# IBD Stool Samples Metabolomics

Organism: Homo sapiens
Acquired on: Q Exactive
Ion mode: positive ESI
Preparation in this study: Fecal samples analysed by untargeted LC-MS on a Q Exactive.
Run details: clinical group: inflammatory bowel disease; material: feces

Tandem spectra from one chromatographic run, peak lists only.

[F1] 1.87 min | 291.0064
<mz_array>131.9747 134.0603 167.0816 167.9746 177.9953 196.0059 205.9904 208.0283 224.0006 225.0039 226.0391 242.0112 267.9904 268.9938 270.0288 286.0012 291.0065</mz_array>
<intensity_array>100 97 96 49 57 237 326 56 1000 56 41 40 774 102 72 114 57</intensity_array>

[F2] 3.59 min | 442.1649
<mz_array>173.0658 196.0763 208.0761 223.0867 224.0904 225.0931 251.0922 252.0961 395.1454 396.1471</mz_array>
<intensity_array>126 92 66 1000 303 83 108 50 42 45</intensity_array>

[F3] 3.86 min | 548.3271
<mz_array>70.0655 90.0496 91.8901 95.0857 100.9955 111.0438 112.0762 144.1143 145.1018 149.1325 158.0925 164.0710 175.1192 180.1021 195.0600 201.1632 210.0706 244.8431 251.7925 251.9798 261.0154 287.3482 318.2281 339.2700 379.2993 397.3104 527.8300</mz_array>
<intensity_array>998 393 611 470 393 493 636 445 687 448 493 681 1000 685 394 491 537 442 514 476 843 470 462 556 921 802 473</intensity_array>

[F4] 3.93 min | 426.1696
<mz_array>173.0656 180.0810 190.0654 192.0811 193.0846 206.0843 207.0919 208.0954 209.0988 235.0978 258.1026 379.1495 380.1531</mz_array>
<intensity_array>151 103 40 155 51 69 1000 344 54 108 42 76 45</intensity_array>

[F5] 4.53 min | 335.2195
<mz_array>61.0378 68.0009 91.8878 91.8905 95.0857 100.1169 102.0543 121.9998 125.1582 335.2196</mz_array>
<intensity_array>17 17 33 43 16 16 19 22 18 1000</intensity_array>

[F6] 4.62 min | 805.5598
<mz_array>413.2662 414.2702 415.2823 416.2849</mz_array>
<intensity_array>239 202 1000 305</intensity_array>

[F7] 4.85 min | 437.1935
<mz_array>70.0652 74.0691 81.0700 82.8713 91.8895 93.0700 110.0066 135.1175 149.0236 437.1938</mz_array>
<intensity_array>57 47 73 49 163 63 52 48 64 1000</intensity_array>

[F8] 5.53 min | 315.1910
<mz_array>52.9498 58.0681 61.9987 64.9778 70.0142 80.9480 81.0699 82.0128 87.0443 90.9768 93.9297 146.8193 153.1125 218.0436 264.1366 281.1397 315.1910</mz_array>
<intensity_array>54 51 48 102 53 66 78 71 69 84 55 59 64 74 68 70 1000</intensity_array>

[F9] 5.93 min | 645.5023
<mz_array>62.0605 324.2897 345.2378 346.2412</mz_array>
<intensity_array>199 108 1000 195</intensity_array>

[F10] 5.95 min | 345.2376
<mz_array>79.9231 80.9480 90.9767 91.8881 91.8905 95.0855 119.0857 234.1914 253.0049 345.2378</mz_array>
<intensity_array>6 7 18 9 8 7 8 6 7 1000</intensity_array>

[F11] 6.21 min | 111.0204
<mz_array>69.0451 70.0655 77.9990 87.0042 88.0043 89.0020 96.0095 97.0096 98.0073 106.0150</mz_array>
<intensity_array>47 96 51 633 1000 451 96 783 360 43</intensity_array>

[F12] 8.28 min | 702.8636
<mz_array>90.9767 158.9643 210.8753 226.9517 279.1420 323.9734 362.9275 468.8382 514.1437 646.8417</mz_array>
<intensity_array>483 517 42 1000 42 46 130 49 47 44</intensity_array>
